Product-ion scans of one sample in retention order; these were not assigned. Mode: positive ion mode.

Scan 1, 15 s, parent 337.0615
mass | Abundance
103.9849 | 3
132.0030 | 37
134.0198 | 3
138.0520 | 11
146.0188 | 35
160.0349 | 9
164.0283 | 3
174.0141 | 3
175.0457 | 20
178.0085 | 21
182.0425 | 5
189.0605 | 7
190.0092 | 3
203.0766 | 30
204.0239 | 60
205.0263 | 5
217.0551 | 9
221.0496 | 9
221.0871 | 6
233.0511 | 19
235.0666 | 9
247.0651 | 7
261.0446 | 10
279.0563 | 66
280.0603 | 7
337.0619 | 100

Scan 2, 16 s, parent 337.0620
mass | Abundance
120.0027 | 3
132.0029 | 54
138.0531 | 12
146.0190 | 38
147.0232 | 3
160.0345 | 9
164.0284 | 5
175.0450 | 21
177.0591 | 4
178.0089 | 28
182.0434 | 4
189.0613 | 7
203.0408 | 5
203.0774 | 32
204.0244 | 72
205.0262 | 3
217.0565 | 9
221.0508 | 14
221.0875 | 9
233.0504 | 18
235.0667 | 6
247.0623 | 6
261.0463 | 10
279.0562 | 69
280.0603 | 7
293.0731 | 3
337.0613 | 100

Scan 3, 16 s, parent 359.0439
mass | Abundance
132.0035 | 42
138.0519 | 9
146.0195 | 16
160.0337 | 10
160.0562 | 5
175.0439 | 13
189.0640 | 6
199.9910 | 25
204.0252 | 28
226.0063 | 13
243.0313 | 8
255.0313 | 28
257.0465 | 31
269.0488 | 100
270.0529 | 9
271.0605 | 6
287.0552 | 7
289.0563 | 5
301.0380 | 47
359.0428 | 64

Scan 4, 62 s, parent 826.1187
mass | Abundance
188.0704 | 35
205.0968 | 11
622.0292 | 100
623.0312 | 14

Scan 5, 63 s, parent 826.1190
mass | Abundance
188.0706 | 30
189.0739 | 7
205.0964 | 13
622.0293 | 100
623.0345 | 18

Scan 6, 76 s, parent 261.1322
mass | Abundance
84.0448 | 12
130.0510 | 4
142.0478 | 3
261.1303 | 100

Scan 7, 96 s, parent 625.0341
mass | Abundance
477.9913 | 4
540.0064 | 11
622.0286 | 100
623.0321 | 18

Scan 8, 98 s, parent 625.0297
mass | Abundance
540.0057 | 11
622.0289 | 100
623.0318 | 18

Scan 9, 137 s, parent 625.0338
mass | Abundance
540.0067 | 11
558.0172 | 4
622.0286 | 100
623.0316 | 19

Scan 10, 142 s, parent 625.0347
mass | Abundance
477.9896 | 4
540.0064 | 11
622.0288 | 100
623.0314 | 19

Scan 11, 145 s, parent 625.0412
mass | Abundance
477.9880 | 4
540.0056 | 11
622.0286 | 100
623.0311 | 18

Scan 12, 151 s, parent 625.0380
mass | Abundance
477.9884 | 4
540.0063 | 11
622.0286 | 100
623.0307 | 18

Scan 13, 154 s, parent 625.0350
mass | Abundance
477.9889 | 4
540.0054 | 11
622.0286 | 100
623.0316 | 19

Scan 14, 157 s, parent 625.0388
mass | Abundance
540.0059 | 11
622.0290 | 100
623.0311 | 18

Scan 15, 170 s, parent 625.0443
mass | Abundance
540.0052 | 11
622.0288 | 100
623.0319 | 17

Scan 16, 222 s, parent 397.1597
mass | Abundance
361.1850 | 5
362.1870 | 2
397.1592 | 100

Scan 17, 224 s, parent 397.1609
mass | Abundance
361.1855 | 7
397.1583 | 100

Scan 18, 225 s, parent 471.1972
mass | Abundance
108.0480 | 1
156.0773 | 3
311.0786 | 3
318.0695 | 1
353.0920 | 2
435.2239 | 11
436.2195 | 2
471.1972 | 100

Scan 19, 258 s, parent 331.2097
mass | Abundance
80.9485 | 2
149.0550 | 2
229.0734 | 3
273.1666 | 2
284.2193 | 2
329.1910 | 11
331.2102 | 100

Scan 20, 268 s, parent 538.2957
mass | Abundance
89.0569 | 2
133.0868 | 4
538.2952 | 100

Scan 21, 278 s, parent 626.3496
mass | Abundance
478.9886 | 4
541.0087 | 10
622.0251 | 4
623.0317 | 100
624.0361 | 25

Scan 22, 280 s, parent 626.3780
mass | Abundance
541.0092 | 10
559.0150 | 4
623.0310 | 100
624.0339 | 23

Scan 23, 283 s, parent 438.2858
mass | Abundance
272.2042 | 7
274.2180 | 44
275.2200 | 13
292.2250 | 9
293.2320 | 7
438.2867 | 100

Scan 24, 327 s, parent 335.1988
mass | Abundance
105.0702 | 100
106.0728 | 11
231.1367 | 9
243.1373 | 10
273.1470 | 6
318.2392 | 5
335.1970 | 21

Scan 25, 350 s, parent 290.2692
mass | Abundance
88.0758 | 17
118.0854 | 10
242.2473 | 100
243.2531 | 13
272.2582 | 10
273.2573 | 5
290.2703 | 57

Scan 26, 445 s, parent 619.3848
mass | Abundance
253.1964 | 4
289.9434 | 6
331.9541 | 7
351.9651 | 6
393.9691 | 20
413.9777 | 13
415.9708 | 12
439.3214 | 9
455.9869 | 14
457.9765 | 5
475.9933 | 18
477.9892 | 38
540.0059 | 100
541.0107 | 8
558.0181 | 29

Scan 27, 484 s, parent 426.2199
mass | Abundance
185.1310 | 6
281.1319 | 11
311.2946 | 100
365.1951 | 20
366.1972 | 10
426.2188 | 5

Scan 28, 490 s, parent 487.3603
mass | Abundance
80.9492 | 4
263.0445 | 5
319.1060 | 4
375.1739 | 17
376.1733 | 6
487.3612 | 100

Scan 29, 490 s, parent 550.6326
mass | Abundance
375.1766 | 6
509.2768 | 11
550.6292 | 100

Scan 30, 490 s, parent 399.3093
mass | Abundance
283.2598 | 7
311.2939 | 18
312.2945 | 5
343.2229 | 13
399.3068 | 100

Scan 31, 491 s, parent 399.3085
mass | Abundance
80.9472 | 4
311.2939 | 13
343.2226 | 28
399.3073 | 100

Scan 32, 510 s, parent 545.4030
mass | Abundance
80.9480 | 4
369.1527 | 4
545.4044 | 100

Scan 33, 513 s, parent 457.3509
mass | Abundance
123.0408 | 5
315.2177 | 4
343.2241 | 40
345.2354 | 5
398.2610 | 5
457.3510 | 100

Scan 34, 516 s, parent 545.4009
mass | Abundance
80.9498 | 6
198.8656 | 5
545.4018 | 100

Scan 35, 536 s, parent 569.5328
mass | Abundance
99.0633 | 7
123.0408 | 12
131.0891 | 6
181.0826 | 11
209.0785 | 12
237.1115 | 10
255.1213 | 7
267.1204 | 8
275.0847 | 5
283.2799 | 7
311.3029 | 7
317.2500 | 10
551.5212 | 13
566.6274 | 13
567.3095 | 6
569.5334 | 100

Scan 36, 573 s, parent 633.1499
mass | Abundance
73.0454 | 2
123.0412 | 2
149.0429 | 1
177.0871 | 2
181.0801 | 1
184.8864 | 1
197.1148 | 1
209.0285 | 1
223.0679 | 5
224.0660 | 1
225.0622 | 2
227.0404 | 2
267.0018 | 3
282.0533 | 2
283.0465 | 3
299.0664 | 4
300.0641 | 3
301.0572 | 1
311.1430 | 2
330.1624 | 2
341.0201 | 2
355.0716 | 3
356.0721 | 5
357.0697 | 10
358.0670 | 5
361.0241 | 2
372.1016 | 2
373.0971 | 3
431.0828 | 1
631.4026 | 1
633.1487 | 100

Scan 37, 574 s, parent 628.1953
mass | Abundance
73.0489 | 6
149.0439 | 5
167.0542 | 4
207.0292 | 9
223.0641 | 46
224.0637 | 11
225.0426 | 18
267.0003 | 23
268.0010 | 6
281.0521 | 15
282.0524 | 5
285.0099 | 28
286.0098 | 7
287.0063 | 4
297.0825 | 8
299.0611 | 30
300.0622 | 8
301.0590 | 5
341.0162 | 14
355.0695 | 100
356.0714 | 29
357.0678 | 16
359.0279 | 15
360.0294 | 6
371.1015 | 18
372.0974 | 5
429.0914 | 8

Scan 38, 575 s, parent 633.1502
mass | Abundance
137.0549 | 2
181.0842 | 2
197.0790 | 4
223.0648 | 6
225.0587 | 4
226.0470 | 3
227.0419 | 3
242.8452 | 2
267.0018 | 2
268.9937 | 4
285.0088 | 2
287.0091 | 4
299.0613 | 4
300.0655 | 3
301.0651 | 5
355.0635 | 3
356.0694 | 6
357.0700 | 12
358.0657 | 5
361.0272 | 4
631.4798 | 3
633.1489 | 100

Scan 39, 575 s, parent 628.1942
mass | Abundance
73.0440 | 6
147.0645 | 5
149.0437 | 7
167.0545 | 5
207.0295 | 5
209.0754 | 6
223.0638 | 38
224.0657 | 6
225.0411 | 17
227.0416 | 4
242.8409 | 5
255.1206 | 5
266.9986 | 21
268.9905 | 6
281.0506 | 25
281.1438 | 6
283.0312 | 6
285.0091 | 32
286.0127 | 8
299.0620 | 31
341.0152 | 6
342.0148 | 9
355.0705 | 100
356.0702 | 23
357.0674 | 18
358.0700 | 5
359.0324 | 17
360.0260 | 5
371.0988 | 18
372.0974 | 9
373.0945 | 9
429.0864 | 11
431.0809 | 4
625.0328 | 7
625.3908 | 6
626.4151 | 4

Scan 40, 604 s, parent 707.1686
mass | Abundance
73.0471 | 1
149.0431 | 2
184.8882 | 1
197.0801 | 1
221.0844 | 1
223.0643 | 3
224.0674 | 2
225.0576 | 2
226.0614 | 1
266.9983 | 1
268.9977 | 1
281.0511 | 1
282.0510 | 2
283.0485 | 1
284.8167 | 1
285.0095 | 2
287.0067 | 3
299.0642 | 3
301.0604 | 2
341.0176 | 2
343.0159 | 2
344.0226 | 1
355.0710 | 6
356.0700 | 5
357.0671 | 7
358.0699 | 2
359.0290 | 4
359.0667 | 1
360.0283 | 1
361.0233 | 3
362.0264 | 1
373.0955 | 1
430.0865 | 1
431.0886 | 3
447.1143 | 2
707.1682 | 100

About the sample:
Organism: Homo sapiens
Mass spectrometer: maXis
Preparation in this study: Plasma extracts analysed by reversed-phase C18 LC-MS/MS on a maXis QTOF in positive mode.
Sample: material: blood plasma; method: C18 reversed phase, positive mode, maXis QTOF
Title: ONR - Human-Plasma - QTOF
